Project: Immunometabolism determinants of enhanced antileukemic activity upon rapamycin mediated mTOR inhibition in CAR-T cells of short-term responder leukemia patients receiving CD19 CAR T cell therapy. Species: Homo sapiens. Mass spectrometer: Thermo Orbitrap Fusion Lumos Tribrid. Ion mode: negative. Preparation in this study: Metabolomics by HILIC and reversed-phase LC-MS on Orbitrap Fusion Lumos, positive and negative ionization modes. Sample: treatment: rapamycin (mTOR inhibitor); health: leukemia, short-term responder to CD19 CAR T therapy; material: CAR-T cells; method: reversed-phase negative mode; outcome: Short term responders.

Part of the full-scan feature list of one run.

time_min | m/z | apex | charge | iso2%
10.86 | 245.103 | 1.8e5 | - | -
10.88 | 215.129 | 1.1e5 | - | -
10.90 | 204.067 | 7.8e4 | - | -
10.91 | 179.035 | 1.3e5 | - | -
10.92 | 216.124 | 5.5e5 | 1 | -
10.92 | 231.106 | 7.5e4 | - | -
10.92 | 172.098 | 7.2e4 | - | -
10.94 | 329.123 | 8.0e4 | - | -
10.95 | 229.108 | 4.1e5 | 1 | -
10.95 | 333.156 | 1.4e5 | - | -
10.96 | 130.993 | 3.9e5 | - | -
10.96 | 239.054 | 2.1e5 | - | -
10.96 | 200.129 | 2.0e5 | - | -
10.96 | 261.036 | 1.8e5 | - | -
10.96 | 315.989 | 1.6e5 | - | -
10.96 | 313.129 | 1.1e5 | - | -
10.96 | 175.080 | 9.1e4 | - | -
10.96 | 270.991 | 7.8e4 | - | -
11.00 | 231.124 | 3.0e5 | 1 | -
11.01 | 157.087 | 1.2e5 | - | -
11.03 | 163.040 | 9.1e4 | - | -
11.04 | 249.019 | 9.2e4 | - | -
11.05 | 195.811 | 1.2e5 | - | -
11.05 | 155.108 | 8.1e4 | - | -
11.06 | 193.051 | 8.5e4 | - | -
11.07 | 199.098 | 3.1e5 | 1 | -
11.07 | 343.101 | 1.4e5 | - | -
11.07 | 103.040 | 1.0e5 | - | -
11.08 | 275.113 | 1.0e5 | - | -
11.08 | 343.140 | 4.5e5 | 1 | -
11.09 | 255.124 | 1.3e5 | - | -
11.12 | 173.082 | 5.4e5 | 1 | -
11.12 | 158.979 | 2.7e5 | - | -
11.12 | 391.197 | 1.3e5 | - | -
11.13 | 317.161 | 1.7e5 | - | -
11.13 | 360.239 | 1.5e5 | - | -
11.13 | 233.121 | 1.5e5 | - | -
11.13 | 327.145 | 9.6e4 | - | -
11.14 | 207.008 | 1.1e5 | - | -
11.14 | 317.197 | 8.8e4 | - | -
11.14 | 390.213 | 8.2e4 | - | -
11.16 | 301.129 | 7.1e4 | - | -
11.17 | 297.134 | 3.4e5 | 1 | -
11.17 | 332.020 | 1.0e5 | - | -
11.18 | 209.080 | 6.1e5 | 1 | -
11.18 | 125.097 | 2.3e5 | - | -
11.18 | 253.108 | 1.2e5 | - | -
11.18 | 277.067 | 1.1e5 | - | -
11.18 | 285.134 | 1.1e5 | - | -
11.18 | 287.150 | 7.6e4 | - | -
11.20 | 256.155 | 1.3e5 | - | -
11.20 | 359.135 | 9.5e4 | - | -
11.20 | 317.124 | 8.8e4 | - | -
11.20 | 149.061 | 7.4e4 | - | -
11.21 | 309.963 | 2.9e5 | - | -
11.21 | 299.935 | 1.7e5 | - | -
11.21 | 247.963 | 1.1e5 | - | -
11.21 | 407.192 | 1.1e5 | - | -
11.21 | 144.046 | 8.3e4 | - | -
11.21 | 359.946 | 8.1e4 | - | -
11.21 | 349.917 | 7.8e4 | - | -
11.22 | 258.171 | 8.9e4 | - | -
11.24 | 169.087 | 1.1e5 | - | -
11.24 | 347.171 | 8.2e4 | - | -
11.25 | 255.087 | 2.1e5 | - | -
11.26 | 229.108 | 3.5e5 | - | -
11.26 | 269.103 | 1.2e5 | - | -
11.27 | 207.012 | 1.1e5 | - | -
11.27 | 361.151 | 1.0e5 | - | -
11.28 | 231.124 | 1.4e5 | - | -
11.28 | 197.082 | 1.3e5 | - | -
11.28 | 195.103 | 7.6e4 | - | -
11.32 | 257.103 | 1.6e5 | - | -
11.33 | 259.119 | 2.5e5 | - | -
11.33 | 143.071 | 1.4e5 | - | -
11.33 | 205.029 | 1.3e5 | - | -
11.33 | 375.166 | 1.2e5 | - | -
11.33 | 146.961 | 9.9e4 | - | -
11.33 | 245.121 | 8.4e4 | - | -
11.34 | 183.103 | 1.4e5 | - | -
11.34 | 315.145 | 1.2e5 | - | -
11.34 | 249.075 | 9.4e4 | - | -
11.34 | 155.013 | 7.5e4 | - | -
11.35 | 138.020 | 3.6e5 | - | -
11.35 | 275.150 | 1.4e5 | - | -
11.35 | 139.113 | 1.2e5 | - | -
11.35 | 284.980 | 7.2e4 | - | -
11.36 | 189.095 | 2.0e5 | - | -
11.38 | 223.028 | 2.7e5 | - | -
11.39 | 226.995 | 7.1e5 | - | -
11.39 | 243.124 | 4.4e5 | 1 | -
11.40 | 219.008 | 1.1e5 | - | -
11.40 | 151.076 | 2.1e5 | - | -
11.40 | 310.931 | 7.6e4 | - | -
11.40 | 158.988 | 7.4e4 | - | -
11.41 | 329.161 | 1.4e5 | - | -
11.42 | 245.139 | 2.7e5 | - | -
11.42 | 162.999 | 2.5e5 | - | -
11.42 | 329.190 | 9.0e4 | - | -
11.43 | 240.161 | 3.8e5 | 1 | -
11.43 | 191.013 | 1.8e5 | - | -
11.44 | 215.129 | 1.9e5 | - | -
11.44 | 137.024 | 1.4e5 | - | -
11.45 | 375.030 | 2.9e5 | 1 | -
11.45 | 145.087 | 2.0e5 | - | -
11.46 | 421.036 | 1.5e5 | - | -
11.46 | 443.018 | 9.8e4 | - | -
11.46 | 253.030 | 8.2e4 | - | -
11.47 | 193.087 | 1.4e5 | - | -
11.48 | 220.104 | 3.2e5 | - | -
11.48 | 371.059 | 2.4e5 | 1 | -
11.48 | 186.982 | 1.3e5 | - | -
11.49 | 258.171 | 1.7e5 | - | -
11.49 | 379.197 | 8.9e4 | - | -
11.50 | 195.007 | 1.0e5 | - | -
11.51 | 301.202 | 2.4e5 | - | -
11.51 | 269.139 | 1.2e5 | - | -
11.51 | 217.042 | 8.0e4 | - | -
11.55 | 147.006 | 1.3e5 | - | -
11.56 | 213.113 | 2.0e5 | - | -
11.56 | 299.150 | 1.4e5 | - | -
11.57 | 295.119 | 9.0e4 | - | -
11.58 | 211.134 | 9.8e4 | - | -
11.59 | 355.064 | 9.9e4 | - | -
11.59 | 225.113 | 7.8e4 | - | -
11.60 | 211.000 | 6.3e5 | - | -
11.60 | 206.989 | 4.8e5 | - | -
11.60 | 168.989 | 3.5e5 | - | -
11.60 | 155.071 | 2.4e5 | - | -
11.60 | 273.134 | 2.1e5 | - | -
11.60 | 247.137 | 1.8e5 | - | -
11.60 | 231.160 | 7.7e4 | - | -
11.61 | 188.998 | 3.1e5 | - | -
11.61 | 173.003 | 2.3e5 | - | -
11.61 | 185.082 | 1.9e5 | - | -
11.61 | 345.228 | 9.1e4 | - | -
11.61 | 193.051 | 7.8e4 | - | -
11.62 | 223.028 | 4.0e5 | - | -
11.62 | 281.140 | 8.8e4 | - | -
11.63 | 212.979 | 1.0e5 | - | -
11.63 | 241.039 | 8.5e4 | - | -
11.63 | 291.083 | 7.7e4 | - | -
11.64 | 223.095 | 4.5e5 | - | -
11.64 | 171.103 | 2.8e5 | - | -
11.64 | 183.103 | 8.4e4 | - | -
11.65 | 139.113 | 9.7e4 | - | -
11.65 | 465.234 | 8.7e4 | - | -
11.66 | 196.984 | 2.0e5 | - | -
11.66 | 199.000 | 1.6e5 | - | -
11.66 | 437.239 | 8.0e4 | - | -
11.68 | 191.108 | 2.9e5 | - | -
11.68 | 256.155 | 7.7e4 | - | -
11.70 | 273.097 | 2.0e5 | - | -
11.72 | 203.111 | 2.4e5 | - | -
11.73 | 159.103 | 1.7e5 | - | -
11.73 | 350.013 | 2.3e5 | - | -
11.73 | 345.155 | 1.5e5 | - | -
11.73 | 289.166 | 1.3e5 | - | -
11.73 | 329.955 | 8.0e4 | - | -
11.75 | 135.006 | 1.4e5 | - | -
11.75 | 339.984 | 1.4e5 | - | -
11.75 | 331.140 | 7.5e4 | - | -
11.75 | 304.007 | 7.5e4 | - | -
11.75 | 193.009 | 2.6e5 | - | -
11.75 | 187.019 | 1.6e5 | - | -
11.78 | 223.020 | 3.5e5 | - | -
11.78 | 236.096 | 2.0e5 | - | -
11.78 | 256.155 | 9.6e4 | - | -
11.78 | 183.007 | 8.8e4 | - | -
11.80 | 245.176 | 8.9e4 | - | -
11.80 | 367.175 | 8.7e4 | - | -
11.80 | 192.992 | 7.3e4 | - | -
11.81 | 257.139 | 4.9e5 | 1 | -
11.81 | 211.134 | 7.8e4 | - | -
11.81 | 343.176 | 7.8e4 | - | -
11.82 | 259.155 | 2.7e5 | - | -
11.82 | 239.092 | 2.2e5 | - | -
11.82 | 296.148 | 1.5e5 | - | -
11.82 | 221.082 | 8.7e4 | - | -
11.83 | 254.176 | 4.4e5 | 1 | -
11.83 | 279.124 | 2.2e5 | - | -
11.85 | 295.119 | 8.7e4 | - | -
11.87 | 272.187 | 1.2e5 | - | -
11.87 | 297.134 | 7.3e4 | - | -
11.88 | 261.153 | 2.3e5 | - | -
11.88 | 173.926 | 1.6e5 | - | -
11.88 | 403.197 | 1.6e5 | - | -
11.88 | 283.118 | 1.0e5 | - | -
11.88 | 260.004 | 1.0e5 | - | -
11.88 | 187.134 | 8.2e4 | - | -
11.89 | 243.006 | 3.4e5 | - | -
11.89 | 341.160 | 1.6e5 | - | -
11.89 | 239.129 | 8.9e4 | - | -
11.89 | 163.001 | 8.5e4 | - | -
11.90 | 373.187 | 1.5e5 | - | -
11.92 | 164.997 | 3.2e5 | - | -
11.92 | 221.004 | 3.1e5 | - | -
11.92 | 259.137 | 8.4e4 | - | -
11.92 | 301.166 | 8.3e4 | - | -
11.92 | 489.270 | 7.6e4 | - | -
11.92 | 433.244 | 7.2e4 | - | -
11.93 | 311.150 | 2.3e5 | - | -
11.93 | 238.085 | 2.1e5 | - | -
11.93 | 313.166 | 2.0e5 | - | -
11.93 | 517.013 | 7.2e4 | - | -
11.94 | 257.004 | 4.4e5 | - | -
11.94 | 295.155 | 3.6e5 | - | -
11.94 | 223.134 | 8.2e4 | - | -
11.94 | 415.234 | 7.4e4 | - | -
11.94 | 363.143 | 7.3e4 | - | -
11.95 | 313.031 | 1.4e5 | - | -
11.95 | 163.897 | 7.7e4 | - | -
11.95 | 253.108 | 7.4e4 | - | -
11.96 | 271.021 | 2.6e5 | - | -
11.96 | 200.998 | 2.5e5 | - | -
11.96 | 283.155 | 1.4e5 | - | -
11.96 | 203.014 | 1.4e5 | - | -
11.96 | 213.016 | 1.4e5 | - | -
11.97 | 309.171 | 8.9e4 | - | -
11.98 | 167.071 | 1.3e5 | - | -
11.98 | 159.007 | 1.3e5 | - | -
11.98 | 181.974 | 8.3e4 | - | -
11.98 | 195.103 | 7.4e4 | - | -
11.99 | 211.098 | 3.2e5 | - | -
11.99 | 272.980 | 1.3e5 | - | -
11.99 | 375.202 | 9.2e4 | - | -
11.99 | 141.092 | 7.5e4 | - | -
11.99 | 427.042 | 7.2e4 | - | -
12.00 | 237.036 | 1.8e5 | - | -
12.01 | 167.013 | 9.2e4 | - | -
12.01 | 354.983 | 7.7e4 | - | -
12.03 | 173.118 | 8.9e4 | - | -
12.04 | 219.045 | 7.8e4 | - | -
12.04 | 468.994 | 7.2e4 | - | -
12.05 | 231.006 | 5.0e5 | - | -
12.05 | 237.111 | 4.5e5 | - | -
12.05 | 287.150 | 1.0e5 | - | -
12.05 | 104.996 | 8.2e4 | - | -
12.05 | 509.007 | 8.0e4 | - | -
12.05 | 433.208 | 7.9e4 | - | -
12.05 | 369.191 | 7.7e4 | - | -
12.05 | 434.991 | 7.7e4 | - | -
12.06 | 176.998 | 5.7e5 | - | -
12.06 | 297.171 | 4.8e5 | 1 | -
12.06 | 208.984 | 4.7e5 | - | -
12.06 | 167.108 | 1.2e5 | - | -
12.06 | 197.118 | 1.0e5 | - | -
12.06 | 355.176 | 8.8e4 | - | -
12.06 | 243.026 | 7.4e4 | - | -
12.07 | 270.171 | 1.5e5 | - | -
12.07 | 151.001 | 1.0e5 | - | -
12.07 | 529.014 | 7.7e4 | - | -
12.07 | 240.161 | 7.2e4 | - | -
12.08 | 265.030 | 1.0e5 | - | -
12.08 | 361.032 | 8.5e4 | - | -
12.08 | 357.155 | 7.9e4 | - | -
12.08 | 503.016 | 7.8e4 | - | -
12.08 | 497.026 | 7.7e4 | - | -
12.08 | 485.026 | 7.6e4 | - | -
12.08 | 235.020 | 1.7e5 | - | -
12.08 | 245.023 | 1.1e5 | - | -
12.08 | 449.026 | 8.3e4 | - | -
12.09 | 216.993 | 2.1e5 | - | -
12.10 | 253.108 | 1.4e5 | - | -
12.10 | 303.181 | 1.3e5 | - | -
12.10 | 367.175 | 8.9e4 | - | -
12.10 | 415.234 | 8.3e4 | - | -
12.11 | 449.239 | 9.2e4 | - | -
12.11 | 371.207 | 8.4e4 | - | -
12.12 | 159.103 | 3.0e5 | - | -
12.12 | 242.943 | 1.6e5 | - | -
12.12 | 316.948 | 1.2e5 | - | -
12.12 | 429.213 | 8.3e4 | - | -
12.12 | 289.031 | 8.1e4 | - | -
12.12 | 459.224 | 8.1e4 | - | -
12.12 | 113.061 | 8.0e4 | - | -
12.13 | 417.213 | 2.0e5 | - | -
12.13 | 477.020 | 8.4e4 | - | -
12.13 | 340.987 | 7.2e4 | - | -
12.14 | 255.026 | 4.8e5 | - | -
12.14 | 152.997 | 4.2e5 | - | -
12.14 | 257.176 | 2.4e5 | - | -
12.14 | 128.997 | 2.1e5 | - | -
12.14 | 527.035 | 9.7e4 | - | -
12.14 | 359.171 | 8.4e4 | - | -
12.14 | 183.007 | 8.0e4 | - | -
12.15 | 247.020 | 1.8e5 | - | -
12.15 | 323.150 | 1.8e5 | - | -
12.15 | 345.228 | 1.4e5 | - | -
12.15 | 405.039 | 7.6e4 | - | -
12.15 | 279.126 | 7.2e4 | - | -
12.16 | 357.061 | 2.3e5 | - | -
12.16 | 385.187 | 7.2e4 | - | -
12.17 | 151.040 | 1.9e5 | - | -
12.17 | 185.118 | 1.8e5 | - | -
12.17 | 343.176 | 8.5e4 | - | -
12.17 | 447.187 | 8.2e4 | - | -
12.18 | 271.155 | 3.4e5 | - | -
12.18 | 273.171 | 2.5e5 | - | -
12.18 | 401.088 | 1.1e5 | - | -
12.18 | 152.035 | 1.0e5 | - | -
12.19 | 223.097 | 1.8e5 | - | -
12.19 | 321.134 | 1.8e5 | - | -
12.20 | 224.979 | 1.5e5 | - | -
12.20 | 477.234 | 8.1e4 | - | -
12.21 | 264.158 | 1.7e5 | - | -
12.21 | 331.176 | 1.2e5 | - | -
12.21 | 449.150 | 1.1e5 | - | -
12.21 | 277.030 | 1.1e5 | - | -
12.21 | 499.023 | 9.5e4 | - | -
12.21 | 505.033 | 7.5e4 | - | -
12.22 | 244.985 | 5.9e5 | - | -
12.22 | 310.164 | 4.5e5 | - | -
12.22 | 225.016 | 1.8e5 | - | -
12.22 | 132.991 | 1.5e5 | - | -
12.22 | 415.041 | 9.6e4 | - | -
12.22 | 127.001 | 9.5e4 | - | -
12.22 | 297.153 | 8.9e4 | - | -
12.23 | 250.995 | 6.2e5 | - | -
12.23 | 205.009 | 5.7e5 | - | -
12.23 | 217.126 | 2.2e5 | - | -
12.23 | 248.960 | 1.8e5 | - | -
12.23 | 345.038 | 1.6e5 | - | -
12.23 | 210.983 | 1.4e5 | - | -
12.23 | 389.182 | 1.2e5 | - | -
12.23 | 239.129 | 1.1e5 | - | -
12.23 | 306.983 | 1.1e5 | - | -
12.23 | 327.181 | 8.8e4 | - | -
12.23 | 370.978 | 8.2e4 | - | -
12.23 | 309.037 | 7.7e4 | - | -
12.23 | 495.010 | 7.3e4 | - | -
12.24 | 329.233 | 2.1e5 | - | -
12.24 | 293.139 | 1.0e5 | - | -
12.24 | 501.000 | 8.4e4 | - | -
12.24 | 285.036 | 1.2e5 | - | -
12.24 | 503.016 | 9.9e4 | - | -
12.24 | 541.014 | 9.3e4 | - | -
12.24 | 196.984 | 8.6e4 | - | -
12.24 | 573.020 | 7.8e4 | - | -
12.24 | 420.994 | 7.5e4 | - | -
12.25 | 357.192 | 1.4e5 | - | -
12.25 | 339.181 | 1.1e5 | - | -
12.25 | 563.016 | 8.6e4 | - | -
12.25 | 267.124 | 7.8e4 | - | -
12.26 | 339.145 | 9.4e4 | - | -
12.27 | 209.082 | 3.8e5 | - | -
12.27 | 225.150 | 3.6e5 | - | -
12.27 | 118.927 | 1.5e5 | - | -
12.28 | 193.100 | 2.2e5 | - | -
12.28 | 400.988 | 7.4e4 | - | -
12.29 | 215.013 | 1.3e5 | - | -
12.29 | 345.228 | 9.7e4 | - | -
12.29 | 255.124 | 8.1e4 | - | -
12.30 | 341.197 | 1.7e5 | - | -
12.30 | 211.097 | 1.3e5 | - | -
12.30 | 461.239 | 1.3e5 | - | -
12.30 | 303.218 | 1.2e5 | - | -
12.30 | 364.987 | 9.0e4 | - | -
12.31 | 289.011 | 6.1e5 | - | -
12.31 | 173.118 | 2.7e5 | - | -
12.31 | 145.008 | 1.8e5 | - | -
12.31 | 195.007 | 1.7e5 | - | -
12.31 | 463.218 | 1.1e5 | - | -
12.31 | 274.020 | 9.6e4 | - | -
12.31 | 359.171 | 7.7e4 | - | -
12.33 | 209.004 | 4.9e5 | - | -
12.33 | 297.037 | 1.5e5 | - | -
12.33 | 129.936 | 1.4e5 | - | -
12.34 | 190.994 | 3.6e5 | - | -
12.34 | 269.042 | 1.8e5 | - | -
12.34 | 565.032 | 9.5e4 | - | -
12.34 | 257.103 | 9.2e4 | - | -
12.35 | 181.087 | 1.4e5 | - | -
12.35 | 469.032 | 8.9e4 | - | -
12.36 | 493.013 | 1.1e5 | - | -
12.36 | 460.988 | 9.7e4 | - | -
12.36 | 311.186 | 9.7e4 | - | -
12.36 | 417.213 | 9.3e4 | - | -
12.37 | 431.229 | 3.3e5 | - | -
12.37 | 419.193 | 1.1e5 | - | -
12.37 | 459.029 | 9.0e4 | - | -
12.38 | 303.027 | 3.6e5 | - | -
12.38 | 185.003 | 3.2e5 | - | -
12.38 | 551.016 | 1.1e5 | - | -
12.38 | 495.010 | 9.7e4 | - | -
12.39 | 116.996 | 3.2e5 | - | -
12.39 | 447.224 | 1.6e5 | - | -
12.39 | 301.166 | 9.9e4 | - | -
12.39 | 487.255 | 8.0e4 | - | -
12.40 | 581.026 | 1.3e5 | - | -
12.40 | 179.071 | 1.2e5 | - | -
12.41 | 533.026 | 1.3e5 | - | -
12.41 | 567.010 | 1.1e5 | - | -
12.42 | 321.017 | 7.5e5 | - | -
12.42 | 248.998 | 4.8e5 | - | -
12.42 | 266.989 | 3.7e5 | - | -
12.42 | 142.993 | 2.2e5 | - | -
12.42 | 168.989 | 1.7e5 | - | -
12.42 | 231.025 | 1.3e5 | - | -
12.42 | 405.039 | 1.2e5 | - | -
